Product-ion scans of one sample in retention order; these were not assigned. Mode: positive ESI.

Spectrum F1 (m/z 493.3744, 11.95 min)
{"mz": [392.2991, 102.0409, 475.3098, 476.3245, 435.2787, 433.3492, 417.3038, 448.3138, 458.3475, 380.2979, 457.3446, 381.3870, 449.2965, 461.2835, 419.2909, 465.1786, 374.3058, 365.2032, 215.1394, 273.1162, 379.3029],
 "rel_int": [100, 63, 56, 33, 26, 21, 17, 12, 9, 6, 6, 6, 6, 5, 5, 5, 4, 4, 3, 3, 3]}

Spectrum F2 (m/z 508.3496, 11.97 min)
{"mz": [491.3866, 490.3642, 223.1445, 421.2787, 450.3693, 476.3546],
 "rel_int": [100, 19, 14, 5, 3, 3]}

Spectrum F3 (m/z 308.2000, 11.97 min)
{"mz": [308.1963, 207.1120, 224.1386, 140.1430, 102.0911, 290.1877, 270.7220, 291.1695],
 "rel_int": [100, 54, 34, 5, 4, 3, 3, 2]}

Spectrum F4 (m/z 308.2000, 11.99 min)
{"mz": [207.1098, 224.1447, 290.2853, 291.2773, 225.0500, 271.1091, 272.0619, 252.2115, 276.2311],
 "rel_int": [100, 63, 33, 22, 11, 10, 5, 4, 4]}

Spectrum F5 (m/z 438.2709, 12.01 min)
{"mz": [422.3176, 421.3554, 394.3411, 339.3451, 393.2962, 379.2952, 338.2850, 407.3069],
 "rel_int": [100, 24, 14, 6, 4, 4, 4, 3]}

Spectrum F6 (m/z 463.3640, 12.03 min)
{"mz": [446.1769, 376.2767, 445.3942, 405.3855, 454.9435, 431.3534, 390.3267, 427.3427, 403.2409, 407.3152, 417.3936, 351.3245, 419.3152, 375.1967, 345.2636, 387.3254, 404.2204, 401.3864, 363.2886, 373.2486, 454.1627, 341.0070, 257.1800, 293.1518, 446.8571, 343.2874, 435.3775, 389.2828],
 "rel_int": [100, 74, 70, 24, 19, 18, 18, 17, 16, 9, 9, 9, 6, 5, 5, 5, 5, 5, 5, 5, 4, 4, 4, 4, 4, 4, 4, 4]}

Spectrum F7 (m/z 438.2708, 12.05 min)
{"mz": [338.2315, 393.2562, 309.1994, 375.2466, 298.2007, 96.0807, 308.1963, 291.1926, 169.1334, 98.9838, 392.2521, 211.1854, 337.1863, 98.0969, 123.1153, 189.7969, 325.9760, 239.2153, 178.1013, 165.1597],
 "rel_int": [100, 93, 61, 44, 32, 22, 22, 13, 9, 7, 6, 5, 5, 4, 4, 4, 4, 4, 4, 4]}

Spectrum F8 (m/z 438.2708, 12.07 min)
{"mz": [421.3244, 393.3357, 338.2774, 392.3593],
 "rel_int": [100, 23, 9, 3]}

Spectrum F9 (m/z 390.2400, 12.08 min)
{"mz": [306.1940, 307.1343, 372.2618, 362.2674, 223.0747],
 "rel_int": [100, 20, 16, 5, 4]}

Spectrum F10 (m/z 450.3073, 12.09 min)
{"mz": [392.2534, 308.1961, 374.2421, 170.1407, 306.1797, 169.1329, 199.1682, 377.2657, 288.2888, 432.2704, 115.0746],
 "rel_int": [100, 58, 39, 8, 6, 5, 4, 4, 3, 3, 3]}

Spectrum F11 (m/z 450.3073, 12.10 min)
{"mz": [392.3116, 432.3095, 450.3043, 433.3146, 418.3019, 390.2981, 362.3820, 376.3191, 404.3571, 431.3346],
 "rel_int": [100, 16, 15, 7, 5, 4, 3, 3, 3, 3]}

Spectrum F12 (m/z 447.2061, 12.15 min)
{"mz": [447.2041, 353.1864, 391.1418, 165.0305, 297.1245, 241.0614, 335.0795],
 "rel_int": [100, 44, 23, 8, 6, 3, 1]}

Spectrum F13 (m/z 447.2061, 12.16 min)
{"mz": [391.2180, 353.2687, 431.2006, 429.3786, 403.3923, 289.1843, 415.2512, 430.3554, 389.3825, 387.3217],
 "rel_int": [100, 71, 32, 20, 8, 7, 6, 6, 4, 4]}

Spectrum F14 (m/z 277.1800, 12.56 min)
{"mz": [155.1062, 149.0593, 221.1164, 137.0957, 95.0854, 109.1010, 259.1684, 93.0698, 259.2049, 135.1165, 121.1009, 219.1373, 149.1320, 113.0595, 235.1688, 149.0958, 203.1058, 165.0542, 107.0853, 119.0853, 135.0801, 175.1111, 189.1266, 163.0750, 123.0802, 163.1477, 179.1064, 217.1580],
 "rel_int": [100, 58, 33, 32, 22, 21, 20, 10, 10, 9, 9, 8, 7, 7, 7, 7, 6, 6, 6, 5, 5, 5, 5, 5, 4, 4, 4, 4]}

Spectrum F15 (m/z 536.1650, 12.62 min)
{"mz": [299.0610, 281.0505, 149.0444, 415.0354, 344.9753, 167.0550, 359.0276, 221.0836, 223.0630, 341.0168, 239.0940, 326.9648, 225.0422, 503.1047, 147.0652],
 "rel_int": [100, 63, 52, 46, 21, 16, 16, 11, 10, 8, 6, 5, 4, 3, 3]}

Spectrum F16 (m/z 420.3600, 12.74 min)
{"mz": [140.1066, 281.2435, 140.1427, 138.1279, 183.1483, 106.8902, 318.2191, 319.6838, 97.0646, 133.0858, 308.2569, 150.0269, 402.2722, 336.2249, 393.6788, 218.0898, 212.0700, 264.3268, 188.1060, 153.9745, 122.0363],
 "rel_int": [100, 90, 86, 86, 76, 74, 68, 66, 64, 63, 62, 59, 58, 58, 55, 54, 54, 51, 51, 48, 44]}

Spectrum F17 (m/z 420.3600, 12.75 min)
{"mz": [402.2839, 403.2207, 361.2808, 360.3804, 281.1750, 308.1978, 276.2017, 309.2456, 385.4201, 333.1943, 412.3654, 336.2341, 293.2644, 390.4361, 334.1951, 374.3899, 376.3129, 384.3681, 318.2645, 294.1443, 362.3087, 359.3154, 388.2022, 343.1857, 392.2803, 184.2295, 183.1934, 375.2466],
 "rel_int": [100, 54, 15, 12, 12, 12, 11, 10, 10, 10, 9, 8, 8, 7, 7, 7, 7, 7, 7, 6, 6, 6, 6, 6, 6, 6, 5, 5]}

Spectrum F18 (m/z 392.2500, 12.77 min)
{"mz": [392.2451, 308.1939, 307.1834, 374.2430, 306.1810, 364.2489, 290.1816],
 "rel_int": [100, 59, 32, 29, 11, 2, 2]}

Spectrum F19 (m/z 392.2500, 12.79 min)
{"mz": [374.2656, 308.2213, 307.2142, 306.2221, 375.0444, 289.1916],
 "rel_int": [100, 22, 17, 5, 4, 3]}

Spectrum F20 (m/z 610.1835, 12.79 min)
{"mz": [355.0688, 285.0089, 221.0836, 299.0609, 149.0444, 239.0941, 281.0504, 415.0353, 400.9839, 418.9940, 167.0552, 344.9757, 266.9980, 489.0531],
 "rel_int": [100, 27, 24, 21, 16, 15, 12, 10, 10, 7, 5, 5, 3, 3]}

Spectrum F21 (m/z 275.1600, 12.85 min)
{"mz": [257.1660, 233.0974, 219.1543, 229.2413, 217.2356, 258.0741, 191.1499, 149.0919, 247.1512, 201.1873, 239.1806, 187.1002, 205.1451, 231.2549, 203.1555, 165.1196, 107.1074, 232.1422, 175.1519, 179.1478, 151.1471, 215.1835, 153.1057, 163.1791, 189.2266, 177.2038, 197.1841],
 "rel_int": [100, 65, 32, 22, 20, 19, 14, 13, 13, 12, 11, 9, 9, 8, 7, 7, 6, 6, 6, 6, 5, 5, 4, 4, 4, 3, 3]}

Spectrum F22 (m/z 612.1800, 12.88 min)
{"mz": [357.0666, 355.0688, 356.0695, 221.0836, 285.0087, 287.0058, 149.0444, 301.0582, 239.0940, 299.0612, 417.0337, 402.9807, 223.0799, 281.0505, 420.9922, 283.0481, 286.0092, 241.0907, 300.0614, 184.1688, 222.0838, 474.3477, 167.0549, 491.0523, 240.0941, 282.0516, 401.9830, 346.9722],
 "rel_int": [100, 56, 38, 30, 23, 20, 20, 17, 17, 17, 13, 12, 11, 11, 9, 9, 9, 8, 7, 6, 6, 6, 5, 5, 5, 5, 4, 4]}

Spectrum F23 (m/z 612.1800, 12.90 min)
{"mz": [357.0646, 355.0554, 356.0914, 579.1940, 594.5817, 595.3893, 474.4908, 373.1615, 603.3727, 280.9797, 567.4324, 283.1190, 580.5544, 372.2549],
 "rel_int": [100, 56, 35, 13, 12, 11, 6, 5, 5, 5, 4, 4, 3, 3]}

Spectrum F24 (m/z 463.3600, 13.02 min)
{"mz": [454.8359, 446.1739, 455.4677, 445.3297, 376.3250, 405.4050, 431.3017, 399.1699],
 "rel_int": [100, 26, 24, 23, 11, 6, 5, 3]}

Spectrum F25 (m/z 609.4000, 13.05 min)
{"mz": [601.0377, 355.0808, 592.5928, 591.5560, 227.1808, 577.1781, 221.0367],
 "rel_int": [100, 61, 27, 10, 5, 4, 3]}

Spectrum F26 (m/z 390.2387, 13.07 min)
{"mz": [306.2332, 307.1981, 362.3263, 223.1190],
 "rel_int": [100, 19, 7, 3]}

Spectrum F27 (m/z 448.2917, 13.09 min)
{"mz": [390.2677, 430.2822, 432.1764, 431.3304, 392.1263, 364.3775, 290.1480],
 "rel_int": [100, 18, 11, 10, 4, 4, 3]}

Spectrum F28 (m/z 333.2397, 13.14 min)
{"mz": [315.2001, 255.1407, 273.1047, 297.1864, 263.1982, 287.3021, 211.1325, 316.2499, 277.2292, 305.1646, 291.2208, 301.2011, 275.2740, 245.2021, 149.0891, 191.2255, 205.2183, 231.2154, 257.2247, 249.1488, 233.2418, 195.1695, 193.1546, 203.1436],
 "rel_int": [100, 25, 18, 18, 16, 10, 10, 10, 9, 9, 7, 7, 7, 6, 5, 5, 4, 4, 4, 4, 4, 4, 3, 3]}

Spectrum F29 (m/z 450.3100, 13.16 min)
{"mz": [432.4208, 392.3067, 433.3712, 418.4093, 391.2813, 348.2981, 390.1731, 415.2209, 366.3025, 363.3023, 377.3841, 409.3557, 387.4225, 248.1973, 226.2152, 393.4430, 414.3197, 376.3579, 441.9931, 375.2639, 441.0921, 271.2112, 337.2871, 386.0796, 318.2331, 415.9839, 438.7228, 394.2770],
 "rel_int": [100, 94, 27, 17, 16, 15, 13, 11, 9, 7, 7, 6, 6, 6, 6, 6, 6, 5, 5, 5, 5, 5, 5, 4, 4, 4, 4, 4]}

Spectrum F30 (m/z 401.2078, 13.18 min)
{"mz": [383.2141, 369.2784, 345.1736, 384.2480, 265.2043, 365.3808, 341.2050, 355.2216, 343.3462, 255.2826, 356.3116, 344.2517, 271.1977, 359.2698, 269.2485, 299.2380, 357.3022, 283.2234, 339.3296, 285.1766, 338.4205, 373.3553, 327.2108, 313.2714, 300.1669, 393.0004, 163.1842, 149.0731],
 "rel_int": [100, 90, 37, 21, 16, 14, 13, 10, 9, 7, 7, 7, 7, 6, 5, 5, 5, 5, 5, 5, 5, 5, 4, 4, 4, 4, 4, 4]}

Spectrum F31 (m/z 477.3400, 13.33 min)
{"mz": [390.2363, 477.3391, 459.4243, 460.3080, 445.3045, 419.2985, 417.2737, 468.7432, 365.2979, 441.3754, 433.3480, 471.2872, 401.3519, 431.2753, 421.2447, 102.1030, 392.4120, 335.8344, 393.2573],
 "rel_int": [100, 27, 24, 20, 10, 8, 7, 7, 6, 6, 6, 5, 5, 4, 4, 4, 4, 3, 3]}

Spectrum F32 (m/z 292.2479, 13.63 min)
{"mz": [131.0186, 274.2268, 112.9942, 170.1080, 169.1906, 275.1931, 83.0809, 236.1314, 151.1904, 233.1349, 127.1653, 260.2901, 222.1639, 161.1346, 234.1979, 250.2396, 191.2238, 221.2149],
 "rel_int": [100, 37, 35, 26, 25, 13, 7, 6, 6, 6, 5, 5, 4, 4, 4, 3, 3, 3]}

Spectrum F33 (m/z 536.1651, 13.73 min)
{"mz": [299.0609, 149.0444, 281.0503, 344.9751, 167.0549, 415.0350, 359.0276, 221.0835, 225.0421, 239.0940, 223.0628, 326.9645, 341.0168, 147.0651],
 "rel_int": [100, 64, 59, 35, 19, 15, 13, 11, 9, 7, 7, 7, 7, 4]}

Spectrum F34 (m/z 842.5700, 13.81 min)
{"mz": [133.0856, 277.2154, 233.1890, 278.2187, 234.1925, 134.0889, 177.1114, 121.0644, 147.0799, 165.0904, 279.2219, 90.0629, 131.0698, 227.1994, 235.1957, 166.0939, 178.1149, 149.0953, 122.0676, 148.0833, 175.0958, 259.2046, 191.1061, 135.0898, 260.2082, 117.0906, 209.1167, 192.1091],
 "rel_int": [100, 42, 41, 37, 30, 25, 19, 19, 18, 16, 15, 13, 11, 10, 8, 7, 7, 7, 6, 6, 6, 6, 5, 5, 4, 4, 4, 3]}

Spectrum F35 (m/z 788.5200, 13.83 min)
{"mz": [133.0856, 291.2312, 177.1116, 247.2050, 131.0699, 121.0646, 165.0905, 175.0959, 102.0674, 147.0800, 221.1377, 117.0908, 124.0803, 184.0729, 155.0985, 149.0957, 292.2343, 273.2206, 199.1244, 113.0595, 209.1164, 603.5331, 191.1061, 134.0890, 146.0933],
 "rel_int": [100, 34, 33, 26, 15, 11, 11, 10, 9, 9, 8, 7, 7, 6, 5, 5, 5, 5, 4, 4, 4, 4, 3, 3, 3]}

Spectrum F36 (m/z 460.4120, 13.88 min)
{"mz": [460.4108, 140.1432, 348.2865, 321.2756, 347.2912, 209.1503, 235.1660],
 "rel_int": [100, 30, 28, 13, 6, 2, 1]}

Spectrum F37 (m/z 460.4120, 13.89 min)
{"mz": [348.3679, 321.2948, 140.0859, 347.4195, 404.2594],
 "rel_int": [100, 28, 8, 5, 4]}

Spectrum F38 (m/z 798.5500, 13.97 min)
{"mz": [133.0856, 277.2156, 278.2188, 233.1893, 234.1926, 134.0890, 177.1115, 121.0645, 279.2217, 147.0800, 165.0905, 227.1997, 90.0629, 131.0699, 235.1960, 178.1151, 166.0939, 148.0833, 149.0956, 175.0959, 122.0679, 135.0896, 207.9976, 191.1062, 259.2050, 209.1165, 260.2082, 117.0907],
 "rel_int": [100, 45, 42, 37, 30, 26, 20, 18, 18, 16, 16, 15, 12, 10, 10, 9, 8, 8, 7, 7, 6, 6, 6, 6, 5, 4, 4, 4]}

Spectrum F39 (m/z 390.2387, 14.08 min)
{"mz": [306.2045, 307.1366, 362.2731, 223.1076],
 "rel_int": [100, 18, 5, 4]}

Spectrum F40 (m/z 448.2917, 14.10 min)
{"mz": [140.1428, 336.2847, 309.2763, 430.3457, 97.0649, 207.0998, 306.1784, 390.2415, 106.8940, 348.3450, 109.0751, 423.3633, 128.0540, 362.8231, 212.9392, 262.0808, 382.9004, 424.8800, 362.0080, 353.1036, 171.8769, 351.7411],
 "rel_int": [100, 18, 12, 9, 7, 7, 6, 6, 5, 5, 4, 4, 4, 4, 4, 4, 4, 4, 4, 4, 3, 3]}

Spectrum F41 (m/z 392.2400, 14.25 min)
{"mz": [308.1860, 307.1837, 392.2439, 306.1805, 374.2402],
 "rel_int": [100, 74, 50, 23, 3]}

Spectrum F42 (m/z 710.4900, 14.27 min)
{"mz": [133.0856, 278.2187, 277.2158, 233.1893, 134.0890, 279.2222, 234.1929, 177.1113, 165.0907, 121.0646, 90.0630, 147.0802, 235.1953, 166.0935, 135.0909, 149.0956, 131.0700, 178.1154, 122.0678, 209.1169, 210.1211, 132.0733, 148.0835, 554.1719, 117.0910, 304.2323, 175.0974, 506.7533],
 "rel_int": [100, 42, 42, 31, 31, 26, 26, 25, 19, 16, 16, 14, 12, 11, 8, 8, 7, 7, 6, 5, 4, 4, 4, 4, 4, 3, 3, 3]}

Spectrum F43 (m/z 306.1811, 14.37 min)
{"mz": [223.0598, 222.1164, 288.2048, 289.1777, 287.3114, 250.1712, 260.2871, 262.1536, 246.2708, 263.2119, 271.3018],
 "rel_int": [100, 49, 38, 13, 12, 5, 5, 4, 4, 4, 4]}

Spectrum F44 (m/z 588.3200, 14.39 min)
{"mz": [135.0801, 136.0834, 571.2941, 286.1511, 326.1821, 327.1853, 285.1478, 287.1538, 133.0645, 325.1787, 173.0955, 174.0989, 137.0864, 134.0678, 107.0489, 421.2264, 191.1059, 420.2234, 192.1094],
 "rel_int": [100, 56, 50, 30, 29, 25, 18, 18, 15, 14, 10, 8, 8, 7, 5, 5, 4, 3, 3]}

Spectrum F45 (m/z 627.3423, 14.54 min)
{"mz": [489.3882, 341.2894, 609.4373, 618.6815, 610.2480, 569.3749, 583.4990, 567.3578, 595.5569, 309.2358, 563.7700, 615.9053, 323.2612, 553.4160, 593.3055, 378.4187, 371.3473, 301.2063, 551.4868, 511.2762],
 "rel_int": [100, 23, 20, 15, 13, 13, 10, 8, 7, 5, 5, 5, 5, 4, 4, 3, 3, 3, 3, 3]}

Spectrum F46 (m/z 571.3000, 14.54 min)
{"mz": [135.0800, 136.0833, 286.1507, 326.1821, 173.0953, 107.0488, 133.0643, 137.0865, 174.0988, 285.1478, 327.1853, 325.1786, 287.1541, 134.0676, 108.0522, 459.3534],
 "rel_int": [100, 53, 11, 10, 9, 9, 9, 8, 6, 5, 5, 5, 5, 5, 4, 3]}

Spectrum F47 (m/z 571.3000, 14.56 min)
{"mz": [326.1797, 327.1896, 286.1255, 285.1687, 325.2224, 553.3237, 134.9971, 328.1828, 554.4667, 287.1716, 329.2437, 266.0717, 136.0649, 459.4662, 265.0937, 513.5072, 267.1941, 283.2098, 458.3137, 511.4297, 173.1192, 284.1698, 539.3516, 432.5274, 149.0717, 192.1884, 494.8780, 308.2898],
 "rel_int": [100, 97, 77, 74, 73, 54, 50, 43, 40, 40, 33, 30, 28, 26, 23, 21, 17, 13, 12, 11, 9, 9, 7, 6, 5, 5, 5, 5]}

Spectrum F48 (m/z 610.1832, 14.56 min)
{"mz": [355.0687, 285.0089, 221.0835, 299.0609, 149.0444, 239.0941, 281.0504, 400.9833, 415.0352, 418.9940, 103.0387, 167.0550, 344.9752, 266.9981, 225.0417],
 "rel_int": [100, 34, 28, 23, 19, 18, 14, 12, 9, 8, 6, 5, 5, 5, 3]}

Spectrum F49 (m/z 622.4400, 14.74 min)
{"mz": [133.0856, 278.2187, 277.2156, 134.0889, 279.2218, 233.1893, 234.1925, 165.0904, 177.1115, 121.0645, 166.0939, 178.1149, 235.1958, 90.0629, 147.0800, 209.1166, 135.0897, 122.0678, 131.0699, 605.4140, 210.1199, 148.0833, 493.2886, 191.1060, 179.1161, 322.2446, 260.2080, 323.2475],
 "rel_int": [100, 49, 43, 35, 32, 26, 25, 24, 22, 22, 15, 12, 12, 12, 11, 9, 9, 8, 7, 7, 6, 6, 6, 5, 5, 5, 5, 4]}

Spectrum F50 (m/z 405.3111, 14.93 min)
{"mz": [170.0750, 169.0783, 387.2838, 155.0738, 292.2139],
 "rel_int": [100, 25, 13, 5, 3]}

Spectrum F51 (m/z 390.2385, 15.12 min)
{"mz": [306.2400, 307.2074, 362.3367, 223.1641],
 "rel_int": [100, 20, 6, 3]}

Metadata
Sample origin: Homo sapiens
Instrument: LTQ Orbitrap Velos
Time: 12 h
Treatment: icMERS-CoV infection
Material: primary lung fibroblasts
Method: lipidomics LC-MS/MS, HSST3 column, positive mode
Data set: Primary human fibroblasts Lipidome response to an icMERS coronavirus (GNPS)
